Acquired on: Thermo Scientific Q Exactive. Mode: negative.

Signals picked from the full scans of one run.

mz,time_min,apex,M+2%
230.007,13.86,4.2e5,-
457.020,13.86,3.3e5,-
112.937,13.86,3.0e5,-
370.042,13.86,2.5e5,-
463.916,13.86,2.3e5,-
353.077,13.86,2.1e5,-
495.943,13.86,2.0e5,-
366.924,13.86,2.0e5,-
285.086,13.86,1.6e5,-
396.979,13.86,1.4e5,-
399.964,13.86,1.3e5,-
335.065,13.86,1.2e5,-
252.039,13.89,8.1e5,8
159.965,13.89,5.1e5,-
304.115,13.89,5.0e5,-
646.876,13.89,4.7e5,-
342.070,13.89,2.9e5,-
328.900,13.89,2.6e5,-
356.940,13.89,2.3e5,-
454.918,13.89,2.0e5,-
117.928,13.89,2.0e5,-
247.093,13.89,1.9e5,-
203.067,13.89,1.4e5,-
554.997,13.89,1.4e5,-
216.994,13.89,1.4e5,-
440.047,13.89,1.3e5,-
350.016,13.89,1.2e5,-
330.898,13.89,1.2e5,-
550.877,13.92,8.2e5,36
134.943,13.92,6.6e5,-
212.957,13.92,5.4e5,-
302.533,13.92,4.8e5,-
137.996,13.92,4.2e5,-
97.977,13.92,2.9e5,-
779.963,13.92,2.4e5,-
289.995,13.92,2.1e5,-
650.852,13.92,2.1e5,-
604.864,13.92,1.8e5,-
208.962,13.92,1.5e5,-
744.852,13.92,1.5e5,-
230.923,13.92,1.3e5,-
648.876,13.92,1.2e5,-
490.856,13.94,1.0e6,39
588.833,13.94,8.1e5,-
354.925,13.94,6.6e5,-
686.811,13.94,6.1e5,42
648.852,13.94,5.0e5,-
742.006,13.94,3.5e5,-
444.032,13.94,3.5e5,-
110.985,13.94,3.2e5,-
784.788,13.94,3.1e5,-
350.869,13.94,2.9e5,-
590.832,13.94,2.8e5,-
299.002,13.94,2.5e5,-
78.959,13.94,2.3e5,-
394.859,13.94,2.1e5,-
492.836,13.94,2.0e5,-
448.846,13.94,1.6e5,-
356.922,13.94,1.5e5,-
157.929,13.94,1.5e5,-
590.811,13.94,1.4e5,-
114.980,13.97,9.5e5,-
428.846,13.97,8.3e5,-
252.892,13.97,3.3e5,-
256.947,13.97,3.2e5,-
263.097,13.97,2.6e5,-
192.957,13.97,1.7e5,-
160.949,13.97,1.5e5,-
160.968,13.97,1.5e5,-
296.882,13.97,1.4e5,-
651.095,13.97,1.2e5,-
292.914,14.00,6.7e5,-
332.867,14.00,6.2e5,-
171.006,14.00,5.3e5,-
490.914,14.00,4.8e5,-
532.924,14.00,4.0e5,-
474.882,14.00,3.8e5,-
613.140,14.00,3.2e5,-
436.945,14.00,2.8e5,-
134.916,14.00,2.5e5,-
274.177,14.00,2.4e5,-
189.051,14.00,2.0e5,-
154.000,14.00,1.2e5,-
126.905,14.02,9.1e5,-
98.964,14.02,4.9e5,-
276.940,14.02,4.6e5,-
474.940,14.02,4.6e5,-
97.959,14.02,3.7e5,-
158.939,14.02,3.2e5,-
251.989,14.02,2.3e5,-
79.957,14.02,2.0e5,-
392.017,14.02,1.5e5,-
426.035,14.02,1.3e5,-
165.050,14.02,1.3e5,-
174.016,14.02,1.3e5,-
236.065,14.05,8.4e5,-
196.983,14.05,8.1e5,-
396.899,14.05,7.4e5,-
360.932,14.05,6.3e5,-
156.929,14.05,5.8e5,-
603.002,14.05,5.7e5,-
516.950,14.05,5.6e5,-
760.078,14.05,5.3e5,-
442.935,14.05,5.3e5,-
180.037,14.05,4.5e5,-
540.911,14.05,2.9e5,-
196.994,14.05,2.7e5,-
622.916,14.05,2.5e5,-
420.917,14.05,2.4e5,-
556.942,14.05,1.9e5,-
401.130,14.05,1.8e5,-
228.118,14.05,1.7e5,-
341.109,14.05,1.6e5,-
428.058,14.05,1.3e5,-
354.061,14.07,9.5e5,-
380.925,14.07,9.0e5,-
200.054,14.07,8.7e5,-
328.058,14.07,7.6e5,-
524.937,14.07,6.3e5,-
120.016,14.07,6.2e5,-
540.053,14.07,5.5e5,-
462.928,14.07,4.3e5,-
540.969,14.07,3.9e5,-
322.941,14.07,3.5e5,-
598.954,14.07,3.3e5,-
410.061,14.07,3.2e5,-
706.987,14.07,3.2e5,-
260.966,14.07,3.2e5,-
300.049,14.07,3.1e5,-
544.931,14.07,3.1e5,-
685.005,14.07,3.0e5,-
197.048,14.07,2.9e5,-
125.024,14.07,2.8e5,-
156.028,14.07,2.8e5,-
227.064,14.07,2.7e5,-
236.999,14.07,2.6e5,-
842.081,14.07,2.6e5,-
252.486,14.07,2.6e5,-
614.928,14.07,2.2e5,-
166.983,14.07,2.0e5,-
168.028,14.07,1.9e5,-
250.031,14.07,1.7e5,-
137.027,14.07,1.7e5,-
788.990,14.07,1.7e5,-
265.075,14.07,1.7e5,-
448.019,14.07,1.5e5,-
726.040,14.07,1.5e5,-
241.012,14.07,1.4e5,-
826.107,14.09,8.5e5,-
669.032,14.09,7.2e5,-
446.953,14.09,6.3e5,-
606.941,14.09,6.2e5,-
337.082,14.09,5.8e5,-
338.066,14.09,5.7e5,-
688.944,14.09,5.5e5,-
323.028,14.09,5.4e5,-
691.013,14.09,4.5e5,-
376.043,14.09,3.6e5,-
528.957,14.09,3.6e5,-
908.110,14.09,3.5e5,-
268.041,14.09,3.1e5,-
466.954,14.09,2.9e5,-
82.002,14.09,2.9e5,-
398.025,14.09,2.7e5,-
144.024,14.09,2.6e5,-
684.083,14.09,2.4e5,-
773.017,14.09,2.3e5,-
261.059,14.09,2.2e5,-
286.973,14.09,2.0e5,-
214.033,14.09,1.9e5,-
388.984,14.09,1.5e5,-
770.947,14.11,4.8e5,-
359.064,14.11,4.6e5,-
236.015,14.11,4.4e5,-
852.949,14.11,4.1e5,-
360.048,14.11,3.3e5,-
548.956,14.11,2.4e5,-
584.979,14.11,2.2e5,-
204.970,14.11,2.0e5,-
180.027,14.11,1.9e5,-
364.059,14.11,1.7e5,-
441.067,14.11,1.7e5,-
203.032,14.11,1.6e5,-
321.080,14.13,5.2e5,-
368.977,14.13,4.8e5,-
382.030,14.13,3.4e5,-
200.972,14.13,2.3e5,-
644.038,14.13,2.1e5,-
448.004,14.15,8.4e5,-
142.996,14.15,8.3e5,-
350.044,14.15,3.5e5,-
712.962,14.15,3.3e5,-
635.963,14.15,2.7e5,-
464.033,14.15,2.4e5,-
275.125,14.17,6.4e5,-
122.022,14.17,5.5e5,-
612.009,14.17,5.1e5,-
530.006,14.17,4.8e5,-
568.984,14.17,4.4e5,-
432.046,14.17,3.9e5,-
630.959,14.17,3.3e5,-
318.018,14.17,3.2e5,-
631.969,14.17,2.3e5,-
659.001,14.17,1.8e5,-
918.978,14.18,8.4e5,-
895.017,14.18,7.9e5,-
696.989,14.18,7.1e5,-
614.985,14.18,6.4e5,-
623.982,14.18,6.0e5,-
297.106,14.18,5.5e5,-
668.977,14.18,5.1e5,-
705.983,14.18,4.5e5,-
319.089,14.18,4.3e5,-
282.975,14.18,4.2e5,-
680.956,14.18,4.2e5,-
450.979,14.18,4.1e5,-
762.961,14.18,3.9e5,-
658.975,14.18,3.9e5,-
926.965,14.18,3.5e5,-
401.092,14.18,3.4e5,-
201.020,14.18,3.1e5,-
713.972,14.18,3.0e5,-
676.963,14.18,2.7e5,-
415.062,14.18,2.7e5,-
198.074,14.18,2.7e5,-
212.090,14.18,2.6e5,-
157.011,14.18,2.5e5,-
446.981,14.18,2.1e5,-
832.980,14.18,1.4e5,-
545.972,14.18,1.4e5,-
319.002,14.18,1.3e5,-
223.123,14.20,9.6e5,-
575.996,14.20,8.8e5,-
300.001,14.20,8.6e5,-
746.986,14.20,7.8e5,-
413.170,14.20,6.3e5,-
780.000,14.20,6.1e5,-
822.004,14.20,5.9e5,-
828.988,14.20,5.4e5,-
532.982,14.20,5.1e5,-
709.980,14.20,4.9e5,-
778.991,14.20,4.5e5,-
353.149,14.20,4.1e5,-
606.998,14.20,4.1e5,-
694.006,14.20,3.8e5,-
910.991,14.20,3.7e5,-
289.010,14.20,3.5e5,-
735.006,14.20,3.5e5,-
844.963,14.20,3.3e5,-
698.498,14.20,2.9e5,-
553.987,14.20,2.8e5,-
594.988,14.20,2.7e5,-
650.985,14.20,2.6e5,-
829.491,14.20,2.4e5,-
723.025,14.20,2.4e5,-
259.022,14.20,2.4e5,-
741.004,14.20,1.3e5,-
471.008,14.20,1.3e5,-
514.048,14.20,1.2e5,-
615.994,14.22,9.5e5,-
553.011,14.22,9.3e5,-
697.997,14.22,9.0e5,-
198.975,14.22,6.8e5,-
776.008,14.22,6.2e5,-
622.991,14.22,4.9e5,-
533.991,14.22,4.8e5,-
435.151,14.22,3.8e5,-
575.494,14.22,3.3e5,-
180.041,14.22,3.0e5,-
750.980,14.22,2.9e5,-
862.001,14.22,2.6e5,-
619.017,14.22,2.4e5,-
444.984,14.24,6.1e5,-
768.020,14.24,6.0e5,-
142.075,14.24,4.1e5,-
627.976,14.24,4.0e5,-
977.019,14.24,3.7e5,-
787.988,14.24,3.5e5,-
733.013,14.24,3.3e5,-
739.501,14.24,3.2e5,-
550.626,14.24,2.8e5,-
791.980,14.24,2.7e5,-
858.008,14.24,2.7e5,-
495.173,14.24,2.5e5,-
645.518,14.24,2.3e5,-
307.997,14.24,2.2e5,-
780.499,14.24,1.9e5,-
362.981,14.26,9.9e5,-
447.062,14.26,7.1e5,-
809.020,14.26,4.6e5,-
521.969,14.26,4.5e5,-
191.020,14.26,3.6e5,-
764.026,14.26,2.7e5,-
636.042,14.26,2.6e5,-
846.029,14.26,2.4e5,-
209.999,14.26,1.4e5,-
608.991,14.26,1.4e5,-
730.928,14.28,7.4e5,-
425.081,14.28,5.4e5,-
652.961,14.28,5.0e5,-
902.963,14.28,2.6e5,-
861.962,14.28,1.6e5,-
775.968,14.30,4.1e5,-
258.913,14.30,2.7e5,-
627.948,14.30,2.4e5,-
672.942,14.30,2.1e5,-
96.939,14.32,8.3e5,-
366.965,14.32,7.7e5,-
468.706,14.32,6.1e5,-
82.003,14.32,5.9e5,-
633.954,14.32,5.1e5,-
479.479,14.32,5.1e5,-
294.984,14.32,5.1e5,-
626.861,14.32,4.6e5,-
735.940,14.32,4.5e5,-
178.896,14.32,4.0e5,-
78.936,14.32,3.2e5,-
550.620,14.32,3.0e5,-
585.039,14.32,2.9e5,-
804.944,14.32,2.8e5,-
881.048,14.32,2.5e5,-
194.946,14.34,9.4e5,-
505.988,14.34,8.7e5,-
386.942,14.34,8.7e5,-
276.949,14.34,7.4e5,-
774.893,14.34,7.3e5,-
520.481,14.34,6.9e5,-
521.024,14.34,6.7e5,-
440.872,14.34,6.5e5,-
558.936,14.34,5.6e5,-
522.874,14.34,5.6e5,-
604.877,14.34,5.5e5,-
812.931,14.34,5.4e5,-
336.887,14.34,5.1e5,-
640.938,14.34,4.9e5,-
894.933,14.34,4.2e5,-
686.881,14.34,3.9e5,-
484.836,14.34,3.1e5,-
778.025,14.34,2.8e5,-
544.038,14.34,1.7e5,-
340.916,14.34,1.7e5,-
314.905,14.34,1.6e5,-
633.995,14.34,1.6e5,-
120.020,14.34,1.3e5,-
398.021,14.37,9.8e5,-
841.096,14.37,9.1e5,-
198.918,14.37,8.2e5,-
509.989,14.37,8.1e5,-
480.023,14.37,6.9e5,-
528.925,14.37,6.3e5,-
468.447,14.37,6.1e5,-
834.912,14.37,6.0e5,-
517.933,14.37,5.4e5,-
457.954,14.37,5.1e5,-
602.484,14.37,5.0e5,-
573.017,14.37,5.0e5,-
643.485,14.37,4.6e5,-
427.445,14.37,4.4e5,-
358.869,14.37,4.2e5,-
220.899,14.37,4.1e5,-
462.854,14.37,4.1e5,-
938.896,14.37,4.1e5,-
280.921,14.37,4.0e5,-
540.458,14.37,3.7e5,-
418.890,14.37,3.6e5,-
550.450,14.37,3.4e5,-
734.956,14.37,3.2e5,-
154.928,14.37,3.2e5,-
662.921,14.37,3.2e5,-
768.884,14.37,3.1e5,-
890.940,14.37,1.7e5,-
268.942,14.37,1.6e5,-
80.963,14.37,1.4e5,-
438.477,14.37,1.4e5,-
199.170,14.37,1.2e5,-
648.925,14.39,8.4e5,-
755.957,14.39,8.4e5,-
856.895,14.39,8.2e5,-
532.015,14.39,8.2e5,-
238.910,14.39,8.1e5,-
655.020,14.39,7.7e5,-
562.971,14.39,7.3e5,-
708.946,14.39,7.2e5,-
614.020,14.39,6.5e5,-
142.074,14.39,6.3e5,-
358.953,14.39,6.2e5,-
651.929,14.39,6.2e5,-
730.844,14.39,6.0e5,-
509.946,14.39,5.7e5,-
692.931,14.39,5.7e5,-
561.482,14.39,5.7e5,-
681.940,14.39,5.3e5,-
837.958,14.39,5.2e5,-
622.462,14.39,5.0e5,-
961.963,14.39,5.0e5,-
588.945,14.39,5.0e5,-
302.902,14.39,5.0e5,-
923.099,14.39,4.9e5,-
487.923,14.39,4.7e5,-
551.449,14.39,4.7e5,-
